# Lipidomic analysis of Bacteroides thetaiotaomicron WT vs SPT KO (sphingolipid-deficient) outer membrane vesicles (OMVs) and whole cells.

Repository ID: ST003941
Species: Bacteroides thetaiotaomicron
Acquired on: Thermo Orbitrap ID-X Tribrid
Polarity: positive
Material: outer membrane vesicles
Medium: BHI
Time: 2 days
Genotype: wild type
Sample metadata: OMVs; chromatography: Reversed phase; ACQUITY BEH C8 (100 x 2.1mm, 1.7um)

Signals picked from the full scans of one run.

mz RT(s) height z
540.447 317 1.2e6 1
452.395 318 2.3e6 1
496.421 318 2.2e6 1
282.279 318 1.8e6 1
304.261 318 8.5e5 1
408.369 318 8.0e5 1
309.276 329 5.4e5 1
367.282 331 1.1e6 1
408.309 334 3.3e6 1
228.196 334 1.6e6 1
793.628 334 6.8e5 1
250.178 334 5.9e5 1
362.303 334 4.7e5 1
242.211 334 4.3e5 1
295.194 339 6.2e5 1
363.182 339 5.8e5 1
497.279 339 3.4e6 1
533.350 339 1.8e6 1
519.261 339 9.4e5 1
949.587 339 5.4e5 1
475.297 340 1.0e7 1
492.324 340 2.8e6 1
419.235 340 8.7e5 1
564.460 341 9.6e5 1
408.309 342 1.7e6 1
228.196 342 1.2e6 1
793.628 342 6.2e5 1
250.178 342 6.2e5 1
362.303 342 4.7e5 1
284.295 344 8.0e5 1
566.476 350 7.9e5 1
623.453 350 4.9e5 2
601.440 350 5.5e5 2
579.427 351 4.8e5 2
349.271 352 4.2e5 1
557.414 352 4.2e5 2
310.310 354 1.7e6 1
332.292 354 9.0e5 1
381.298 355 4.0e6 1
575.476 355 6.2e5 1
523.340 356 1.1e6 1
578.476 357 1.5e6 1
556.494 357 5.3e5 1
679.502 358 6.7e5 1
368.425 362 6.7e5 1
693.518 366 1.2e6 1
413.266 366 2.2e6 1
391.284 366 9.1e5 1
336.326 367 2.3e6 1
358.308 367 2.3e6 1
319.300 367 5.3e5 1
578.476 368 2.8e6 1
580.491 368 1.8e6 1
556.494 368 8.8e5 1
558.509 368 5.9e5 1
654.332 373 1.3e6 1
659.288 373 7.0e5 1
592.491 374 3.1e6 1
570.509 374 1.2e6 1
695.534 377 2.6e6 1
707.534 379 5.5e5 1
323.226 381 6.5e5 1
391.213 381 6.1e5 1
570.510 382 6.5e5 -
594.507 385 7.3e6 1
572.525 385 2.5e6 1
312.326 386 8.3e5 1
549.413 388 5.6e5 1
606.507 388 1.9e6 1
584.525 388 7.1e5 1
709.549 390 1.3e6 1
546.488 393 1.2e6 1
338.342 394 1.7e8 1
360.324 394 4.9e7 1
675.676 394 4.7e7 1
697.658 394 1.2e7 1
321.315 394 7.7e6 1
303.305 394 1.6e6 1
376.298 394 6.4e5 1
422.294 394 5.3e5 1
436.310 394 5.0e5 1
282.279 394 4.8e5 1
778.632 395 3.1e6 1
622.444 397 2.1e7 1
644.427 397 1.1e6 1
608.523 398 3.5e6 1
586.541 398 1.5e6 1
535.397 399 8.4e5 1
293.175 401 4.2e5 1
441.298 403 1.6e7 -
419.316 404 1.5e7 1
859.606 404 6.1e6 1
442.301 404 4.7e6 1
854.651 404 4.5e5 1
457.272 404 7.9e5 1
621.311 405 7.0e5 1
638.337 405 4.9e5 1
643.293 405 4.2e5 1
433.331 415 1.7e6 1
455.313 416 2.5e6 1
563.428 418 7.1e5 1
770.518 420 9.6e5 1
549.413 421 1.0e6 1
577.444 424 4.0e6 1
572.489 424 1.7e6 1
537.452 424 5.2e5 1
822.503 425 8.9e5 1
817.548 425 5.2e5 1
340.357 428 4.6e6 1
362.339 428 1.5e6 1
608.429 430 1.2e6 1
503.302 432 8.3e5 -
505.329 432 5.6e5 1
469.329 432 5.4e5 1
489.334 434 3.2e6 1
449.342 434 2.6e6 1
388.355 434 1.1e6 1
670.468 434 5.2e5 1
366.373 434 3.0e6 1
439.355 434 4.2e5 1
801.553 436 4.3e6 1
806.509 436 2.8e6 1
784.534 436 4.8e6 1
822.482 436 1.4e6 1
563.428 439 2.0e6 1
591.460 440 6.5e5 1
553.390 442 5.2e5 1
491.350 443 7.1e5 1
551.428 444 5.9e5 -
622.444 446 9.7e6 1
644.426 446 7.5e5 1
651.507 447 5.3e6 1
673.489 447 4.6e5 1
493.386 448 2.2e6 1
605.475 449 5.0e5 1
509.457 451 4.2e5 1
798.549 453 8.9e6 1
836.496 453 1.0e6 1
820.531 453 9.9e5 1
613.479 453 5.9e5 1
904.484 453 4.3e5 1
531.408 454 4.2e5 1
550.481 454 3.7e6 1
528.499 455 1.6e6 1
577.444 457 7.5e5 1
481.473 459 1.3e6 1
526.447 461 9.2e5 1
619.491 461 4.4e5 1
565.444 461 8.0e5 1
608.523 462 6.3e5 1
709.487 462 4.4e5 1
665.523 463 2.1e7 1
687.505 463 2.4e6 1
873.555 463 8.5e5 1
703.470 463 8.3e5 1
771.458 463 5.7e5 1
749.476 463 5.0e5 1
636.460 463 1.3e7 1
658.442 463 1.4e6 1
495.441 463 4.4e5 1
467.410 464 1.6e6 1
812.565 465 1.2e7 1
507.402 465 5.4e6 1
834.547 465 1.4e6 1
850.512 465 1.3e6 1
991.815 465 7.0e5 1
502.447 465 1.1e6 1
918.500 465 4.2e5 1
523.472 466 5.4e5 1
1048.909 467 1.1e6 1
368.389 468 6.3e5 1
627.495 469 1.8e6 1
542.515 471 6.8e6 1
564.496 471 1.2e7 1
1106.004 471 2.2e6 1
982.805 471 9.0e5 1
652.515 471 8.7e5 1
785.473 475 7.6e5 1
723.503 475 7.0e5 1
581.421 475 6.9e5 1
533.418 475 6.0e5 1
717.486 476 1.0e6 1
709.503 476 4.5e5 2
887.571 477 5.2e5 1
540.462 477 1.5e6 1
826.581 477 3.2e6 1
449.342 477 6.4e5 1
672.458 478 1.3e6 1
679.539 479 2.6e7 1
650.476 479 1.5e7 1
701.521 479 3.4e6 1
509.457 479 4.2e5 1
538.520 479 4.2e5 1
763.491 479 6.6e5 1
698.512 479 5.1e5 2
1134.035 480 2.2e6 1
1076.941 480 4.4e6 1
1019.847 481 6.0e6 1
481.425 481 5.5e6 1
285.242 481 1.8e6 1
